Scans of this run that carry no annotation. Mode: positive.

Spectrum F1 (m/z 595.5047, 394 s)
#mz, RA
130.108, 17.0
132.125, 15.8
134.135, 37.6
134.153, 17.0
135.139, 17.0
148.051, 17.4
190.152, 37.3
265.082, 31.2
289.316, 17.4
416.400, 16.4
439.127, 16.4
457.391, 17.0
592.594, 16.7
595.503, 100.0

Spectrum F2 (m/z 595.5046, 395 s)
#mz, RA
137.115, 25.8
137.160, 23.2
147.043, 24.2
190.149, 40.2
201.096, 41.2
265.083, 36.6
265.122, 29.4
356.769, 32.5
369.402, 31.4
433.410, 27.8
466.447, 23.7
478.923, 26.3
481.436, 25.3
595.503, 100.0

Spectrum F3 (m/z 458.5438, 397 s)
#mz, RA
123.134, 16.3
172.202, 22.9
174.152, 22.0
198.204, 14.9
230.236, 43.7
234.190, 12.9
236.261, 15.1
275.020, 13.4
278.122, 14.6
285.315, 15.1
286.322, 100.0
342.411, 57.1
343.414, 22.3
458.543, 19.4

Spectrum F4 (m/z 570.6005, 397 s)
#mz, RA
125.054, 14.1
162.153, 15.9
184.152, 100.0
185.152, 27.2
249.184, 14.1
253.241, 13.8
267.318, 14.4
289.303, 16.8
301.268, 20.2
321.264, 16.2
370.838, 17.7
382.999, 15.0
532.411, 15.3
570.604, 21.1

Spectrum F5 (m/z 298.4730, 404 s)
#mz, RA
95.122, 72.9
107.117, 79.6
131.052, 69.5
134.169, 88.1
137.118, 69.5
146.171, 74.6
150.127, 81.3
156.147, 79.6
159.201, 100.0
175.061, 67.8
185.201, 74.6
194.984, 69.5
196.133, 71.2
245.247, 89.8

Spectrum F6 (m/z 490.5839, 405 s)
#mz, RA
116.105, 34.7
132.157, 28.4
295.138, 33.5
296.210, 30.1
325.405, 26.7
358.293, 26.1
363.371, 26.1
365.299, 36.4
367.295, 32.4
389.422, 29.0
401.330, 30.7
419.358, 30.7
421.378, 29.0
490.582, 100.0

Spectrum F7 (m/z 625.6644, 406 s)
#mz, RA
141.845, 48.6
171.094, 45.7
241.100, 48.6
243.218, 41.9
279.243, 44.8
302.277, 44.8
377.155, 43.8
377.352, 45.7
450.423, 45.7
454.390, 42.8
525.987, 48.6
545.079, 43.8
600.534, 56.2
625.662, 100.0

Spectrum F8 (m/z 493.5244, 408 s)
#mz, RA
117.141, 38.5
120.141, 44.0
135.040, 39.5
175.182, 44.0
261.257, 42.2
276.101, 39.5
315.065, 40.4
323.308, 43.1
383.320, 48.6
444.297, 43.1
449.545, 50.4
490.510, 40.4
491.542, 44.0
493.522, 100.0

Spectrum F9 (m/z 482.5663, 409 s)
#mz, RA
135.174, 74.6
137.059, 69.8
177.200, 74.6
177.215, 92.1
236.249, 66.7
281.174, 80.9
296.319, 66.7
310.317, 68.2
349.237, 80.9
355.270, 66.7
371.325, 85.7
398.843, 85.7
424.440, 100.0
479.472, 71.4

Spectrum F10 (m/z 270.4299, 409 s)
#mz, RA
121.121, 92.7
139.024, 58.2
145.085, 63.6
149.190, 94.5
171.175, 74.6
171.183, 74.6
184.196, 100.0
188.116, 87.3
194.090, 69.1
195.075, 72.7
201.169, 58.2
229.148, 63.6
241.032, 72.7
248.198, 61.8

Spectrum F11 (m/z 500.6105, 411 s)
#mz, RA
134.134, 6.0
135.144, 4.7
144.161, 7.4
195.089, 4.8
236.250, 11.1
237.255, 4.5
249.241, 3.8
253.260, 4.5
298.337, 4.5
339.317, 5.0
413.371, 3.9
417.322, 5.0
498.593, 10.1
500.612, 100.0

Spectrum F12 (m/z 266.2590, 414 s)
#mz, RA
72.965, 24.9
99.026, 100.0
119.136, 23.7
124.076, 24.3
134.996, 27.7
145.039, 22.5
149.080, 24.9
149.194, 25.4
179.145, 26.6
196.203, 38.7
212.223, 26.0
215.007, 36.4
223.010, 36.4
228.023, 26.0

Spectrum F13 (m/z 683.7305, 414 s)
#mz, RA
161.166, 13.6
169.193, 15.4
246.201, 12.8
347.138, 13.6
365.362, 12.0
375.287, 14.6
413.258, 12.5
438.539, 13.0
517.009, 12.0
571.481, 12.0
627.537, 23.1
681.708, 13.6
681.746, 12.0
683.731, 100.0

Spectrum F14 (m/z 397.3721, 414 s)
#mz, RA
110.108, 47.9
119.135, 88.5
120.144, 57.3
121.116, 51.0
129.004, 47.9
135.138, 100.0
182.005, 74.0
199.195, 49.0
209.247, 62.5
277.187, 53.1
343.362, 46.9
367.374, 46.9
372.346, 46.9
377.341, 50.0

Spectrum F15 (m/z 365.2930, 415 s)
#mz, RA
109.145, 100.0
119.133, 41.8
121.156, 47.5
142.085, 36.9
161.206, 41.0
163.186, 40.2
172.192, 45.1
179.153, 39.4
190.183, 38.5
204.053, 41.0
205.209, 37.7
235.297, 39.4
287.181, 36.9
363.371, 41.8

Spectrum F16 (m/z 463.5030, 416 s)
#mz, RA
164.999, 10.0
175.148, 9.7
207.164, 10.0
263.239, 10.4
280.934, 12.4
306.284, 12.4
336.295, 11.9
349.371, 10.0
351.029, 12.6
359.367, 10.2
365.315, 11.5
397.282, 10.0
460.533, 18.4
463.503, 100.0

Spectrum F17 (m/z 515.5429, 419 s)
#mz, RA
107.127, 6.5
113.066, 5.3
205.135, 5.5
214.091, 5.8
217.240, 5.1
239.221, 6.0
258.149, 5.5
267.175, 6.6
293.300, 8.6
320.365, 5.5
359.402, 5.2
367.351, 5.3
513.557, 5.8
515.542, 100.0

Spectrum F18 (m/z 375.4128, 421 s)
#mz, RA
141.184, 36.4
147.091, 42.7
155.064, 39.1
197.107, 36.4
230.173, 55.5
246.270, 35.4
256.999, 40.9
289.272, 76.4
292.208, 36.4
303.292, 46.4
330.025, 37.3
332.956, 36.4
345.316, 38.2
375.413, 100.0

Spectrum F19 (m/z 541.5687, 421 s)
#mz, RA
119.140, 4.3
135.171, 4.4
177.195, 4.9
203.076, 5.3
269.326, 4.2
287.174, 4.9
289.266, 4.4
293.290, 6.8
315.362, 4.2
341.329, 4.9
366.996, 4.6
458.690, 4.7
460.337, 4.3
541.569, 100.0

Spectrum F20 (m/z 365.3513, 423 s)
#mz, RA
107.129, 80.0
119.133, 71.7
133.159, 68.3
161.128, 85.0
177.206, 81.7
178.206, 80.0
185.106, 100.0
194.989, 78.3
235.205, 71.7
241.103, 68.3
254.989, 83.3
260.325, 71.7
290.316, 75.0
304.211, 75.0

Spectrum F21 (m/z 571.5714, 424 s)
#mz, RA
119.131, 11.5
133.142, 11.0
263.264, 13.8
291.356, 30.1
293.298, 89.7
294.301, 17.3
301.271, 100.0
302.272, 25.1
322.342, 11.8
343.669, 12.3
448.288, 12.0
511.462, 11.3
512.511, 11.3
568.591, 13.3

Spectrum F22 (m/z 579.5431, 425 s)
#mz, RA
119.133, 5.0
301.270, 100.0
302.272, 24.5
303.276, 8.7
319.283, 4.3
491.551, 5.3
495.548, 4.6
576.666, 5.3

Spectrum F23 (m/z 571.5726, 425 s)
#mz, RA
91.887, 12.2
133.143, 12.7
149.085, 11.0
205.172, 11.0
267.175, 11.7
277.299, 10.6
291.348, 16.0
292.355, 18.5
293.298, 70.0
294.303, 23.9
301.269, 100.0
302.275, 32.6
341.282, 11.3
408.425, 10.6

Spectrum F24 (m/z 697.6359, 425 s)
#mz, RA
136.120, 11.5
232.123, 14.5
262.255, 16.1
301.268, 44.5
302.273, 18.5
357.070, 11.8
371.325, 12.3
419.363, 100.0
419.484, 13.7
420.363, 27.6
420.437, 11.5
510.004, 11.8
541.585, 10.7
600.451, 12.9

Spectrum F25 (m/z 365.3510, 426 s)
#mz, RA
105.118, 43.4
107.127, 39.6
125.110, 100.0
133.154, 43.4
135.141, 60.4
143.009, 54.7
164.948, 41.5
209.203, 39.6
219.230, 47.2
241.097, 38.7
275.270, 39.6
293.302, 44.3
307.298, 45.3
332.367, 42.5

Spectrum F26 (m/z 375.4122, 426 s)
#mz, RA
95.126, 26.8
105.112, 31.5
147.065, 28.0
188.001, 26.2
203.196, 28.0
230.011, 36.9
262.255, 26.2
293.329, 26.2
319.364, 26.2
327.289, 31.0
350.380, 29.2
371.448, 25.6
373.388, 37.5
375.409, 100.0

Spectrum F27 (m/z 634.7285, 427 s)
#mz, RA
133.144, 29.9
175.174, 28.7
268.974, 31.0
313.269, 28.1
363.314, 100.0
363.375, 27.0
365.335, 27.6
365.394, 27.0
366.443, 27.6
379.447, 29.3
385.368, 28.7
419.369, 47.1
426.304, 28.1
520.309, 27.6

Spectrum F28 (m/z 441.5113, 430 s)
#mz, RA
119.105, 48.3
121.115, 71.4
163.141, 47.2
165.164, 100.0
183.175, 48.3
217.257, 49.4
274.278, 49.4
284.106, 51.7
291.360, 56.1
299.694, 54.9
331.366, 94.5
333.058, 47.2
367.336, 50.5
411.358, 65.9

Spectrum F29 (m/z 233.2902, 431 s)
#mz, RA
132.148, 18.8
132.824, 12.8
133.120, 23.9
137.125, 13.7
147.178, 19.7
161.167, 23.3
162.168, 14.9
162.186, 15.8
172.171, 17.6
187.188, 47.2
201.213, 28.7
202.218, 20.3
217.249, 100.0
218.255, 23.3

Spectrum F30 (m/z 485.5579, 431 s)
#mz, RA
121.147, 86.7
154.186, 78.3
165.119, 81.7
185.185, 75.0
195.087, 76.7
233.167, 95.0
283.167, 90.0
300.366, 83.3
304.253, 83.3
329.309, 91.7
353.176, 81.7
383.323, 100.0
419.458, 90.0
429.367, 76.7

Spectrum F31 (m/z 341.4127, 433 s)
#mz, RA
111.088, 64.7
124.127, 78.1
133.119, 67.6
133.156, 42.8
143.130, 55.2
173.212, 41.9
183.153, 46.7
201.254, 58.1
207.191, 60.0
225.152, 42.8
242.155, 45.7
243.026, 47.6
283.207, 42.8
341.414, 100.0

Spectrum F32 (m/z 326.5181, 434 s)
#mz, RA
101.992, 34.6
119.137, 100.0
120.141, 32.7
140.174, 46.7
150.168, 46.7
161.136, 37.4
177.999, 52.3
179.201, 40.2
184.143, 38.3
185.182, 39.3
192.054, 61.7
207.081, 41.1
270.297, 43.0
273.287, 41.1

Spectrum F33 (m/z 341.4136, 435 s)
#mz, RA
77.071, 19.7
131.152, 19.2
135.932, 19.2
139.108, 27.9
155.176, 30.3
171.167, 24.5
177.137, 23.1
194.129, 21.6
212.162, 20.2
231.999, 20.2
259.212, 29.8
278.315, 23.6
301.340, 24.5
341.409, 100.0

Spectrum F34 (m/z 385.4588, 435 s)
#mz, RA
113.105, 19.8
117.119, 18.2
119.136, 24.5
126.084, 16.6
147.178, 16.2
155.104, 19.0
175.224, 16.2
181.130, 18.2
183.126, 17.8
183.145, 15.8
302.374, 21.3
316.327, 20.2
369.387, 16.2
385.459, 100.0

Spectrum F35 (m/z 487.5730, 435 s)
#mz, RA
117.009, 18.9
123.056, 19.3
175.208, 23.9
201.211, 18.6
224.079, 19.3
365.303, 23.1
373.084, 23.5
392.697, 22.4
401.478, 25.0
419.358, 20.1
429.470, 20.5
437.368, 21.6
456.378, 22.0
487.570, 100.0

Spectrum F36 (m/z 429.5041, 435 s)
#mz, RA
109.147, 19.2
133.140, 18.0
180.790, 16.9
198.213, 18.8
207.127, 16.1
222.980, 17.7
226.124, 18.0
227.008, 20.0
267.005, 20.0
285.265, 20.4
315.295, 18.0
331.175, 18.8
341.363, 17.3
429.506, 100.0

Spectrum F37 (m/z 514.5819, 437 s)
#mz, RA
112.899, 72.4
117.143, 63.1
159.188, 73.7
170.171, 63.1
186.204, 79.0
207.225, 85.5
233.274, 100.0
316.218, 75.0
349.324, 85.5
372.688, 64.5
378.180, 67.1
398.859, 65.8
495.442, 64.5
505.555, 65.8

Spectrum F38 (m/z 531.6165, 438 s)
#mz, RA
176.026, 17.0
205.169, 17.0
239.255, 22.9
261.222, 16.6
263.285, 17.0
325.247, 18.1
328.764, 18.8
367.183, 20.3
411.181, 19.6
439.920, 21.0
456.514, 16.6
515.598, 19.9
516.530, 17.7
531.618, 100.0

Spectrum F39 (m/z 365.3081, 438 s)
#mz, RA
109.145, 93.8
111.126, 67.7
119.136, 70.8
123.136, 64.6
131.113, 87.7
133.159, 61.5
149.192, 70.8
154.190, 72.3
159.148, 67.7
213.099, 66.2
235.260, 81.5
238.219, 63.1
270.153, 100.0
279.252, 61.5

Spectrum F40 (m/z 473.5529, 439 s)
#mz, RA
95.126, 25.2
147.177, 23.4
156.090, 26.6
197.161, 32.0
225.172, 31.5
226.178, 20.3
262.220, 19.4
267.197, 24.3
289.256, 19.4
333.036, 21.2
393.483, 31.1
420.365, 20.3
471.482, 19.4
473.550, 100.0

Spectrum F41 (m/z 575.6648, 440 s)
#mz, RA
235.233, 28.5
235.275, 30.4
249.219, 27.2
301.298, 31.6
303.302, 31.6
349.332, 62.6
353.184, 29.1
366.386, 27.9
367.366, 30.4
371.418, 27.2
450.068, 27.2
450.972, 27.2
573.519, 36.7
575.660, 100.0

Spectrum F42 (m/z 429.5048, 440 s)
#mz, RA
105.112, 7.1
113.045, 5.7
123.131, 6.2
139.130, 5.2
161.126, 6.2
164.167, 5.6
164.993, 6.2
189.122, 6.2
206.191, 6.1
231.039, 5.2
289.289, 5.8
391.353, 7.7
401.451, 5.4
429.504, 100.0

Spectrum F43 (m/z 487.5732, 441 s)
#mz, RA
119.140, 12.4
131.072, 10.8
153.014, 12.2
183.183, 11.0
239.277, 10.1
241.242, 9.8
274.212, 10.1
296.971, 17.6
312.283, 10.3
315.206, 10.5
331.763, 11.2
401.340, 10.3
485.453, 16.4
487.574, 100.0

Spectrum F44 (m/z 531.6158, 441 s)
#mz, RA
103.083, 22.2
183.180, 21.7
239.277, 26.1
253.231, 25.6
263.246, 27.6
289.288, 23.6
295.029, 22.2
312.998, 22.2
375.375, 22.7
427.069, 28.6
443.539, 22.2
455.494, 24.6
496.541, 23.6
531.618, 100.0

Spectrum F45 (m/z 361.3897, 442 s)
#mz, RA
123.030, 60.0
125.047, 67.7
145.039, 58.5
151.105, 63.1
157.088, 63.1
178.140, 64.6
183.094, 67.7
185.185, 61.5
203.167, 67.7
211.189, 78.5
213.018, 100.0
237.230, 90.8
286.180, 78.5
318.242, 76.9

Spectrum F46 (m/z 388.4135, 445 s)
#mz, RA
96.119, 32.5
119.131, 31.2
121.149, 29.4
134.152, 30.6
135.110, 32.5
149.084, 61.9
165.206, 31.9
167.113, 33.7
167.175, 34.4
176.200, 36.3
216.192, 38.1
276.242, 100.0
386.442, 29.4
388.414, 30.0

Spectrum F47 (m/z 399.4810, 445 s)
#mz, RA
99.094, 9.7
114.140, 10.6
120.141, 10.8
133.161, 8.7
135.141, 9.5
163.184, 9.1
181.130, 13.1
189.210, 9.1
223.200, 8.5
260.017, 9.1
291.188, 8.9
299.308, 9.5
339.226, 8.5
399.480, 100.0

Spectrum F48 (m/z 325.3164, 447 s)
#mz, RA
107.131, 19.0
108.013, 20.3
119.135, 100.0
120.137, 18.1
147.142, 19.8
147.164, 24.0
161.162, 17.7
162.171, 19.4
235.254, 17.7
242.003, 22.8
251.148, 17.3
262.255, 18.1
293.305, 21.1
308.381, 20.3

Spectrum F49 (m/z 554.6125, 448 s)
#mz, RA
108.131, 23.8
186.209, 20.2
201.245, 22.2
265.220, 19.4
269.225, 21.0
269.251, 38.7
309.334, 21.0
393.262, 20.6
505.566, 23.8
514.681, 25.4
529.586, 19.4
551.603, 24.2
552.637, 27.0
554.613, 100.0

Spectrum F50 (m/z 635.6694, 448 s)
#mz, RA
137.162, 19.5
244.045, 19.5
305.027, 19.9
307.354, 29.7
310.346, 19.5
311.389, 49.1
313.266, 23.7
349.327, 100.0
361.338, 19.5
376.410, 20.3
389.446, 22.9
422.470, 19.1
453.843, 19.1
633.661, 25.4

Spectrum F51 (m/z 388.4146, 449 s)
#mz, RA
134.158, 64.6
148.143, 45.5
164.100, 50.5
176.178, 66.7
181.151, 54.5
185.125, 60.6
195.117, 55.6
216.205, 56.5
233.998, 44.4
238.219, 44.4
331.338, 51.5
342.227, 53.5
343.230, 54.5
388.412, 100.0

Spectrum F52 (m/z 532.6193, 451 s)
#mz, RA
108.133, 64.6
117.141, 58.3
137.164, 51.1
197.166, 64.6
273.224, 49.0
319.251, 47.9
321.342, 50.0
358.927, 47.9
375.387, 47.9
393.712, 57.3
402.429, 53.2
407.363, 51.1
491.048, 50.0
532.624, 100.0

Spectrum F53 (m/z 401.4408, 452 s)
#mz, RA
108.139, 22.8
142.144, 19.5
159.183, 18.7
173.206, 29.3
180.178, 18.7
192.178, 21.5
193.046, 23.6
233.037, 17.9
251.290, 17.5
289.283, 19.1
290.272, 21.1
300.087, 17.5
355.380, 19.5
399.484, 100.0

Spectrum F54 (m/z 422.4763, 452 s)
#mz, RA
135.139, 25.4
142.063, 29.4
144.065, 24.9
154.156, 27.1
181.203, 24.3
244.123, 26.0
250.254, 100.0
265.271, 31.1
267.236, 25.4
295.323, 43.5
299.366, 27.7
301.250, 26.6
389.434, 24.9
420.460, 25.4

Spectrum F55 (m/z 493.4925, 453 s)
#mz, RA
133.117, 49.5
177.140, 53.8
189.166, 48.4
205.175, 46.2
208.154, 48.4
225.178, 55.9
236.214, 48.4
268.093, 57.0
296.803, 64.5
321.264, 48.4
433.444, 65.6
472.018, 52.7
490.563, 53.8
493.493, 100.0

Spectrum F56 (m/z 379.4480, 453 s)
#mz, RA
109.147, 100.0
119.123, 55.4
121.116, 80.4
149.192, 44.6
157.174, 48.9
161.169, 47.8
186.213, 56.5
189.081, 50.0
189.244, 45.7
192.242, 48.9
222.238, 47.8
269.336, 45.7
294.004, 68.5
307.371, 60.9

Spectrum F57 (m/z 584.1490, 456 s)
#mz, RA
108.131, 42.9
119.149, 43.9
134.836, 40.8
207.224, 45.9
233.003, 43.9
267.197, 42.9
289.235, 41.8
309.332, 41.8
366.379, 46.9
390.429, 53.1
398.374, 66.4
447.420, 41.8
471.566, 45.9
584.152, 100.0

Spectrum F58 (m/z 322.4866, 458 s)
#mz, RA
101.038, 58.2
108.108, 81.8
125.040, 56.3
131.056, 76.4
133.159, 65.5
149.126, 65.5
167.154, 69.1
170.180, 78.2
171.141, 87.3
175.219, 58.2
187.080, 100.0
191.150, 58.2
195.173, 58.2
238.268, 70.9

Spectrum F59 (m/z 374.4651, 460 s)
#mz, RA
95.126, 70.2
123.092, 68.4
137.157, 82.5
142.125, 100.0
150.154, 77.2
159.143, 68.4
251.205, 82.5
252.029, 77.2
263.307, 75.4
283.177, 71.9
284.317, 71.9
306.988, 71.9
331.364, 91.2
369.330, 73.7

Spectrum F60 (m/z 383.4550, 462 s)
#mz, RA
95.126, 46.4
107.127, 42.7
121.154, 100.0
123.164, 44.6
159.060, 46.4
162.066, 48.2
194.200, 80.0
195.205, 49.1
205.098, 62.7
208.036, 42.7
215.185, 50.9
219.204, 50.9
248.142, 75.4
276.733, 54.5

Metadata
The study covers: Acropora, Porites
Mass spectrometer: maXis
Preparation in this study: Tissue discs extracted in 70% methanol/30% water; Bruker maXis qTOF, water-acetonitrile gradient with 0.1% formic acid, 0.5 ml/min, positive mode data-dependent MS/MS.
Run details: method: maXis qTOF positive mode; setting: Vostok island; material: coral or algae tissue disc; extract: 70% methanol; transect sample: E
Dataset: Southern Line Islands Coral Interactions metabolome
